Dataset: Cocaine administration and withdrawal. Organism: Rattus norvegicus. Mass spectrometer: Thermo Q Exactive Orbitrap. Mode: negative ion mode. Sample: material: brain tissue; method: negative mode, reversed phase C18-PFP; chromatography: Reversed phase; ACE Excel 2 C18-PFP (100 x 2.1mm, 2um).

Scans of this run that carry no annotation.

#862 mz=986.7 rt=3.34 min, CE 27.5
969.0 (100), 969.7 (79), 968.4 (62), 905.0 (24), 942.6 (19), 865.3 (17), 941.5 (15), 977.4 (14), 965.1 (14), 896.1 (10), 897.2 (10), 875.9 (10), 914.0 (10), 963.8 (9), 960.8 (9), 904.3 (8), 955.4 (8), 959.9 (7), 795.1 (6), 874.9 (6), 947.6 (6), 976.5 (6)

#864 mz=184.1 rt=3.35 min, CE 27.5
139.1 (100), 164.9 (78), 89.0 (59), 97.0 (34), 141.1 (33), 125.1 (29), 108.9 (25), 101.1 (23), 167.0 (22), 67.0 (14), 165.9 (14), 155.1 (13), 153.0 (13), 140.3 (11), 93.1 (9), 113.0 (8), 168.0 (8), 106.8 (7), 116.1 (6), 68.9 (6), 57.1 (5), 163.0 (5)

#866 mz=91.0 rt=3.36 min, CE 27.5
90.9 (100), 70.9 (9), 59.0 (6), 89.1 (4)

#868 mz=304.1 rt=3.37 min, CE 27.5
260.1 (100), 226.1 (3), 99.0 (2), 173.1 (2), 125.9 (1), 286.2 (1)

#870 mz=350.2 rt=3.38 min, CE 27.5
263.1 (100), 245.2 (20), 211.0 (13), 332.1 (3), 331.1 (2), 264.0 (2), 244.5 (1)

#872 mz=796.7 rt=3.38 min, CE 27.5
752.7 (100), 784.5 (81), 785.3 (70), 778.8 (32), 752.1 (15), 779.7 (10), 746.7 (7), 746.0 (3), 770.5 (2), 699.9 (2), 710.0 (1), 703.8 (1)

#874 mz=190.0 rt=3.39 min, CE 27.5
147.0 (100), 190.0 (39), 175.0 (13), 148.0 (6), 162.9 (2), 176.1 (1), 161.9 (1), 131.1 (1)

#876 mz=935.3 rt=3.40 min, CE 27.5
539.2 (100), 637.2 (99), 619.2 (42), 917.7 (35), 926.0 (31), 540.2 (30), 916.9 (29), 638.3 (29), 620.2 (13), 926.8 (7), 918.4 (6), 639.1 (5), 557.3 (5), 541.2 (4), 857.5 (4), 904.8 (4), 384.1 (3), 858.4 (3), 924.4 (3), 621.2 (3), 835.0 (3), 802.6 (2)

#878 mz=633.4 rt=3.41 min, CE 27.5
589.4 (100), 590.4 (33), 226.2 (20), 208.1 (19), 423.3 (18), 614.2 (11), 581.8 (9), 211.1 (9), 615.3 (7), 278.0 (6), 616.3 (5), 379.5 (4), 585.0 (3), 608.6 (3), 521.5 (3), 604.4 (3), 523.3 (3), 227.1 (3), 438.2 (3), 310.1 (2), 424.2 (2), 599.3 (2)

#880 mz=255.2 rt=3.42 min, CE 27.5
237.1 (100), 193.1 (64), 153.9 (16), 238.2 (9), 194.2 (7), 210.0 (5), 255.2 (5), 211.0 (5), 74.0 (4), 123.7 (3), 212.2 (3), 214.6 (2), 166.3 (2), 168.1 (2), 183.2 (1), 226.9 (1), 161.1 (1), 152.7 (1), 224.1 (1), 195.2 (1)

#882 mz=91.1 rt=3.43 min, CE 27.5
91.0 (100), 71.0 (6), 58.9 (4), 89.0 (3)

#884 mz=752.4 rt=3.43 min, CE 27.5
641.4 (100), 642.3 (16), 732.7 (2), 743.7 (2), 632.3 (2), 740.9 (2), 736.7 (1), 738.6 (1), 713.1 (1), 688.8 (1), 689.5 (1)

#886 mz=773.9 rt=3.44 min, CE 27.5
714.1 (100), 758.2 (27), 709.9 (24), 663.4 (20), 759.1 (20), 760.8 (19), 717.0 (18), 715.0 (18), 718.6 (16), 703.1 (14), 708.5 (14), 761.9 (8), 745.0 (8), 719.4 (6), 725.8 (6), 753.4 (5), 754.3 (5), 661.7 (5), 680.2 (5), 762.7 (4), 483.8 (4), 647.4 (4)

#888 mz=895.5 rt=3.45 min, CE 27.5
865.2 (100), 871.2 (97), 879.9 (77), 880.5 (65), 850.2 (27), 856.2 (24), 872.0 (21), 866.0 (13), 877.6 (8), 841.2 (6), 857.0 (6), 876.8 (6), 862.1 (5), 851.0 (4), 835.3 (4), 862.9 (3), 842.2 (2), 836.0 (2), 787.2 (2), 796.2 (2), 783.2 (2), 788.1 (2)

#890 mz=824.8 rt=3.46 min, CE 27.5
765.0 (100), 717.1 (38), 769.6 (22), 811.3 (17), 760.7 (16), 765.7 (16), 725.9 (12), 761.5 (8), 770.4 (7), 709.0 (5), 702.2 (5), 726.8 (5), 803.1 (4), 802.1 (4), 708.0 (4), 718.0 (4), 813.3 (3), 808.0 (3), 766.7 (3), 483.8 (3), 812.3 (3), 814.7 (2)

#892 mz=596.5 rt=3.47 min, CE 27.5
576.5 (100), 580.6 (32), 586.4 (30), 566.4 (11), 570.5 (8), 567.0 (4), 564.8 (2), 574.5 (2), 556.4 (1), 557.1 (1)

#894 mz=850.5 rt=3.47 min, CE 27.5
739.6 (100), 740.4 (5), 627.3 (2), 717.7 (1)

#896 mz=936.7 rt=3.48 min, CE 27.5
905.9 (100), 926.2 (14), 876.5 (9), 539.1 (9), 891.3 (9), 825.4 (8), 637.4 (8), 850.9 (6), 923.0 (6), 914.4 (6), 926.9 (5), 919.2 (5), 904.4 (5), 886.5 (5), 906.5 (4), 918.1 (4), 824.8 (4), 681.5 (3), 890.2 (3), 892.4 (3), 824.1 (3), 917.0 (3)

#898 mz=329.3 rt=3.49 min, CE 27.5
271.2 (100), 311.2 (38), 272.2 (17), 312.3 (5), 253.2 (5), 285.2 (5), 254.2 (2), 267.3 (2), 249.1 (2), 293.2 (1)

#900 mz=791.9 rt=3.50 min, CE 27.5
747.5 (100), 780.0 (98), 774.4 (54), 780.7 (31), 748.4 (25), 741.9 (5), 704.8 (4), 768.4 (4), 753.5 (4), 771.5 (3), 722.0 (2), 769.9 (2), 781.4 (2), 699.2 (1), 759.6 (1), 775.3 (1), 761.0 (1), 693.4 (1), 750.2 (1), 713.4 (1), 776.7 (1)

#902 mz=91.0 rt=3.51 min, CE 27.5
91.0 (100), 59.0 (7), 71.0 (6), 88.9 (2)

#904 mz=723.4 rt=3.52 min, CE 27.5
707.8 (100), 703.6 (11), 712.1 (7), 696.8 (6), 711.1 (3), 702.8 (3), 709.6 (3), 688.8 (2), 689.5 (2), 667.5 (1), 701.8 (1), 483.9 (1), 690.1 (1), 697.7 (1)

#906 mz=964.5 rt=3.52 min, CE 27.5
943.7 (100), 944.4 (50), 949.7 (42), 950.3 (29), 938.1 (23), 952.7 (19), 717.1 (11), 946.8 (5), 948.8 (5), 938.9 (4), 718.0 (2), 947.5 (2), 708.3 (2), 911.5 (2), 926.0 (2), 702.0 (2), 945.8 (2), 666.8 (1), 726.2 (1), 933.8 (1), 425.4 (1)

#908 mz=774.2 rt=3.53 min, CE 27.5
758.6 (100), 754.3 (24), 763.0 (7), 726.1 (4), 757.9 (4), 760.6 (3), 717.6 (3), 716.9 (2), 761.5 (2)

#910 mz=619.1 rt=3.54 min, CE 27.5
606.6 (100), 603.4 (18), 484.1 (10), 477.8 (5), 610.0 (5), 602.8 (4), 608.1 (3), 586.1 (2), 605.9 (2), 592.7 (1), 471.9 (1), 474.2 (1), 467.9 (1)

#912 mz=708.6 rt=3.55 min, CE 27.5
693.6 (100), 678.5 (32), 684.3 (25), 685.0 (17), 669.6 (7), 663.4 (6), 690.4 (5), 694.5 (4), 679.5 (4), 675.7 (3), 696.8 (3), 608.6 (2), 699.6 (2), 487.3 (2), 664.1 (2), 602.3 (2), 681.2 (1), 617.2 (1), 691.8 (1)

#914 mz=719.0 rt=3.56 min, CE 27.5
703.6 (100), 708.2 (13), 707.6 (11), 689.5 (9), 687.7 (7), 699.6 (6), 698.8 (4), 708.9 (4), 692.6 (3), 693.4 (3), 468.0 (3), 695.4 (3), 688.6 (3), 701.5 (2), 659.1 (2), 666.8 (2), 700.4 (2), 673.7 (2), 706.1 (1), 675.7 (1), 690.5 (1), 524.9 (1)

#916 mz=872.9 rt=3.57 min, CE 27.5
860.9 (100), 828.4 (63), 854.9 (40), 856.8 (25), 861.5 (24), 822.7 (19), 829.6 (19), 858.0 (19), 855.6 (17), 848.7 (14), 842.0 (13), 862.9 (9), 850.4 (8), 798.7 (7), 785.8 (6), 847.9 (6), 842.8 (5), 786.5 (5), 750.7 (5), 835.2 (4), 761.6 (4), 864.0 (3)

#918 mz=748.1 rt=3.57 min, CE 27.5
714.5 (100), 703.5 (69), 732.4 (32), 736.8 (14), 689.0 (12), 709.8 (11), 704.3 (9), 699.1 (8), 710.7 (8), 692.5 (8), 733.2 (7), 667.0 (7), 517.1 (6), 689.7 (4), 737.5 (4), 728.0 (4), 506.7 (4), 721.5 (4), 708.5 (3), 716.9 (2), 668.1 (2), 734.9 (2)

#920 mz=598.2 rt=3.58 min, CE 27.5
585.7 (100), 562.7 (84), 516.8 (58), 589.3 (55), 571.4 (50), 586.5 (17), 567.6 (13), 582.2 (11), 472.6 (8), 559.5 (8), 517.7 (6), 459.4 (5), 510.9 (5), 444.6 (5), 576.9 (4), 583.4 (4), 578.1 (4), 435.7 (3), 563.9 (3), 479.7 (3), 553.2 (3), 572.2 (3)

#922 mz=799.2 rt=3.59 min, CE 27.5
765.4 (100), 754.5 (46), 783.3 (21), 788.0 (14), 775.6 (11), 761.4 (7), 787.4 (6), 753.9 (4), 760.7 (4), 776.5 (3), 749.8 (3), 708.5 (3), 778.7 (2), 750.6 (2), 516.8 (2), 784.0 (1), 660.3 (1), 507.0 (1)

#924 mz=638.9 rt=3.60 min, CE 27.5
603.3 (100), 626.5 (81), 612.0 (36), 516.8 (27), 629.9 (15), 618.0 (8), 604.3 (6), 472.0 (5), 541.7 (5), 628.7 (5), 507.1 (4), 581.8 (4), 526.7 (3), 622.9 (3), 612.8 (3), 517.5 (3), 599.5 (3), 608.9 (3), 511.0 (2), 445.5 (2), 624.1 (1), 621.5 (1)

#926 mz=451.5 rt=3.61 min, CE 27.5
225.2 (100), 433.4 (53), 434.4 (17), 367.3 (13), 226.2 (11), 351.2 (4), 333.3 (3), 368.3 (3), 309.1 (2), 334.3 (2)

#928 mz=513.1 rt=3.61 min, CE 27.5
451.5 (100), 495.3 (6), 424.5 (4), 450.9 (3), 494.6 (3), 468.5 (1), 496.6 (1), 385.1 (1), 273.0 (1), 470.3 (1), 423.7 (1), 497.4 (1), 290.8 (1), 437.5 (1), 406.5 (1), 439.2 (1)

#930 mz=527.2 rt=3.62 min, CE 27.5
451.4 (100), 482.3 (10), 483.1 (8), 413.2 (7), 508.4 (7), 495.1 (6), 438.3 (5), 496.5 (4), 466.3 (4), 364.8 (3), 510.4 (3), 442.2 (2), 259.1 (2), 362.2 (2), 509.2 (2), 464.9 (2), 398.2 (2), 276.7 (2), 506.2 (2), 486.4 (2), 517.3 (1), 308.2 (1)

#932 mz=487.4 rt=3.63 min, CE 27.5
451.5 (100), 412.4 (85), 443.3 (52), 469.3 (27), 452.4 (25), 413.2 (24), 425.3 (21), 470.2 (14), 468.3 (12), 426.5 (10), 457.8 (10), 430.4 (10), 408.0 (10), 424.4 (9), 454.2 (9), 292.1 (9), 357.2 (8), 442.2 (8), 405.3 (8), 373.3 (7), 225.5 (7), 369.2 (7)

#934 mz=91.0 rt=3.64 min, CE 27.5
90.9 (100), 71.0 (6), 59.0 (5), 88.9 (4)

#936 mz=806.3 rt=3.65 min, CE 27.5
746.3 (100), 796.6 (41), 750.5 (22), 742.1 (8), 751.2 (7), 797.6 (6), 742.9 (5), 739.6 (5), 747.4 (4), 764.8 (4), 726.3 (3), 788.9 (3), 717.1 (3), 708.3 (3), 787.6 (3), 761.3 (3), 782.2 (2), 709.5 (2), 767.0 (2), 792.8 (2), 690.5 (2), 772.9 (2)

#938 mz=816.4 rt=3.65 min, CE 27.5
800.9 (100), 796.3 (64), 761.7 (17), 757.7 (17), 802.7 (11), 805.4 (9), 492.4 (9), 753.1 (8), 785.8 (7), 765.9 (6), 807.3 (6), 491.8 (6), 780.0 (6), 801.6 (5), 663.5 (5), 792.3 (5), 556.7 (5), 771.9 (5), 774.4 (5), 733.5 (5), 456.1 (4), 770.6 (4)

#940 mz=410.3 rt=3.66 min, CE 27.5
392.2 (100), 281.1 (56), 263.2 (54), 128.0 (31), 393.3 (21), 264.1 (11), 282.1 (10), 219.1 (8), 366.3 (5), 367.2 (4), 374.2 (4), 348.3 (4), 146.2 (3), 329.2 (2), 349.3 (2), 220.1 (1), 375.3 (1)

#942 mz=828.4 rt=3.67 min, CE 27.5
768.7 (100), 815.1 (45), 772.9 (40), 717.0 (38), 718.0 (16), 764.1 (16), 708.0 (11), 773.7 (10), 702.1 (10), 725.7 (8), 811.2 (7), 812.2 (7), 764.9 (7), 768.1 (7), 810.3 (6), 708.9 (5), 760.3 (5), 816.1 (5), 808.4 (5), 799.8 (4), 726.8 (4), 483.6 (4)

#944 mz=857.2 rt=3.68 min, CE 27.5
797.4 (100), 796.8 (88), 801.5 (48), 792.7 (27), 802.2 (14), 716.8 (13), 717.7 (11), 840.3 (8), 843.4 (7), 844.0 (6), 746.7 (6), 845.0 (5), 798.4 (4), 793.7 (4), 824.9 (3), 820.3 (2), 707.6 (2), 651.5 (2), 543.4 (2), 553.4 (2), 708.4 (2), 567.4 (2)

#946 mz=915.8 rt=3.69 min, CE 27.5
907.2 (100), 906.5 (84), 897.7 (13), 908.2 (6), 898.7 (6), 851.4 (2), 375.1 (2), 773.9 (2), 822.9 (2), 893.2 (2), 787.3 (2), 782.9 (1), 838.4 (1), 871.6 (1), 894.0 (1), 876.3 (1), 847.5 (1)

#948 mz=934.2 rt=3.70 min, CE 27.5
709.9 (100), 710.7 (69), 681.6 (37), 924.7 (33), 767.7 (18), 833.9 (15), 591.3 (10), 682.6 (10), 701.2 (10), 674.7 (8), 758.7 (8), 646.2 (7), 925.7 (5), 637.2 (5), 759.5 (5), 915.3 (4), 902.8 (3), 539.2 (3), 711.7 (3), 592.3 (3), 903.6 (3), 675.5 (3)

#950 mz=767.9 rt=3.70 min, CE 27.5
756.2 (100), 749.4 (73), 757.2 (52), 494.4 (50), 654.1 (36), 459.3 (33), 614.5 (31), 724.8 (27), 505.3 (25), 713.4 (23), 632.4 (22), 607.9 (22), 738.5 (18), 750.3 (17), 447.1 (16), 410.4 (16), 747.2 (14), 488.4 (14), 303.0 (13), 745.0 (13), 463.3 (12), 693.2 (10)

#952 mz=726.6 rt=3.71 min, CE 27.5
711.2 (100), 696.0 (17), 706.8 (16), 700.2 (7), 707.7 (5), 674.0 (5), 708.5 (5), 713.3 (4), 715.6 (4), 702.4 (4), 483.9 (3), 697.2 (3), 477.9 (2), 709.7 (2), 474.0 (2), 714.4 (2), 716.7 (2), 703.8 (1), 395.4 (1)

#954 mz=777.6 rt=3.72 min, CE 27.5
762.1 (100), 757.5 (14), 725.9 (9), 758.2 (8), 726.5 (8), 764.3 (7), 766.1 (7), 717.5 (6), 716.9 (4), 763.4 (2), 761.3 (2), 708.8 (1), 766.9 (1), 753.6 (1), 754.2 (1), 733.3 (1), 709.5 (1)

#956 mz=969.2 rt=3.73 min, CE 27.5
948.4 (100), 949.0 (83), 954.3 (76), 955.1 (46), 942.8 (18), 717.1 (17), 674.2 (10), 957.8 (10), 943.6 (8), 718.0 (7), 696.7 (7), 708.9 (6), 930.8 (5), 695.8 (5), 938.1 (4), 581.9 (4), 946.5 (4), 702.4 (3), 725.9 (3), 618.1 (3), 951.6 (3), 917.0 (3)

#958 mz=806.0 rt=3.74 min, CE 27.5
790.6 (100), 786.2 (11), 789.9 (3), 794.7 (3), 792.4 (3), 716.9 (2), 786.9 (2), 726.2 (2), 795.6 (1)

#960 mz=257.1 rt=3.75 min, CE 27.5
239.1 (100), 195.2 (51), 240.3 (12), 196.2 (6), 213.2 (2)

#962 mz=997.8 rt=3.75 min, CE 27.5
773.9 (100), 774.6 (72), 745.5 (29), 746.2 (24), 765.1 (20), 988.7 (18), 719.3 (17), 831.6 (12), 898.2 (12), 710.1 (9), 822.6 (9), 738.7 (9), 648.4 (8), 979.6 (8), 966.6 (6), 720.5 (6), 960.1 (5), 980.3 (5), 897.4 (5), 775.5 (5), 641.2 (4), 975.8 (3)

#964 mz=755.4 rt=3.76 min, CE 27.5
739.8 (100), 744.1 (11), 735.3 (6), 731.2 (4), 740.7 (3), 741.8 (2), 717.1 (2), 726.0 (2), 744.9 (2), 726.9 (1), 736.3 (1), 729.3 (1), 746.1 (1)

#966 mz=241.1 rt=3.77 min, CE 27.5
198.0 (100), 199.1 (16), 241.2 (4), 196.8 (4), 223.1 (2), 225.0 (2)

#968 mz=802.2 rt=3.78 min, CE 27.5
768.8 (100), 757.7 (33), 786.5 (30), 775.6 (21), 764.1 (10), 758.4 (9), 779.8 (9), 791.0 (9), 787.4 (9), 709.4 (6), 780.6 (5), 782.4 (5), 776.6 (5), 788.5 (5), 708.4 (4), 516.8 (4), 687.0 (4), 767.2 (2), 770.4 (2), 773.3 (2), 766.3 (2), 781.7 (2)

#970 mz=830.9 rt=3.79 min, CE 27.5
797.4 (100), 815.3 (87), 786.5 (84), 819.7 (16), 816.2 (11), 792.8 (8), 708.7 (7), 793.5 (7), 775.4 (6), 807.9 (6), 798.1 (6), 818.6 (6), 776.3 (5), 766.7 (5), 782.5 (5), 820.3 (5), 811.3 (5), 781.6 (4), 817.1 (3), 812.6 (2), 790.7 (2), 516.9 (2)

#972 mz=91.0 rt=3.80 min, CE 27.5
90.9 (100), 70.9 (7), 58.9 (6), 89.0 (2)

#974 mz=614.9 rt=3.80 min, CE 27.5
581.6 (100), 599.4 (47), 423.5 (9), 601.4 (7), 577.2 (6), 604.1 (6), 603.5 (5), 570.6 (5), 595.0 (5), 487.5 (3), 598.4 (3), 602.2 (1)

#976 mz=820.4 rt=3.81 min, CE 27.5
775.8 (100), 808.0 (43), 802.1 (16), 487.4 (13), 702.3 (12), 776.6 (12), 724.1 (11), 769.6 (8), 770.3 (7), 799.3 (7), 798.0 (6), 802.8 (6), 804.0 (6), 733.1 (5), 703.0 (5), 808.9 (5), 793.3 (5), 496.2 (4), 766.0 (3), 760.4 (3), 430.1 (2), 472.2 (2)

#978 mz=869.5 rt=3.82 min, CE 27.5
738.4 (100), 739.5 (37), 659.4 (4), 618.5 (4), 694.3 (4), 522.5 (3), 528.3 (2), 619.4 (2), 752.3 (2), 695.3 (2), 825.5 (2), 850.3 (1), 627.4 (1), 720.3 (1), 609.6 (1), 826.7 (1), 461.2 (1)

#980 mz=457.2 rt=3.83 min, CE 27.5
345.1 (100), 377.2 (90), 375.2 (57), 343.2 (21), 378.3 (20), 346.2 (19), 313.1 (15), 376.1 (15), 311.2 (6), 314.2 (3), 299.3 (3), 360.3 (2), 269.2 (2), 267.2 (2), 362.2 (2), 414.4 (2), 284.3 (1), 312.2 (1), 301.2 (1)

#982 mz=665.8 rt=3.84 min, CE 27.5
632.4 (100), 652.1 (7), 627.9 (6), 487.3 (4), 645.5 (2), 472.4 (2), 649.2 (1), 634.1 (1), 600.4 (1)

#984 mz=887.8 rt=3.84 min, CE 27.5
843.5 (100), 875.7 (30), 869.8 (27), 825.7 (24), 487.3 (12), 837.3 (10), 871.5 (9), 801.2 (9), 870.6 (7), 865.9 (6), 715.2 (5), 800.5 (5), 833.4 (5), 838.1 (5), 496.4 (5), 876.7 (4), 826.7 (3), 472.3 (3), 872.3 (3), 865.3 (3), 864.0 (3), 791.2 (2)

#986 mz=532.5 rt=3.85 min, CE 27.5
310.7 (100), 330.6 (93), 496.4 (85), 320.5 (56), 249.0 (27), 324.6 (15), 497.2 (15), 487.3 (12), 514.2 (10), 513.3 (9), 488.2 (7), 505.1 (7), 327.3 (6), 314.9 (6), 369.0 (6), 468.4 (6), 269.8 (6), 489.1 (5), 357.0 (5), 501.5 (5), 309.3 (4), 311.7 (4)
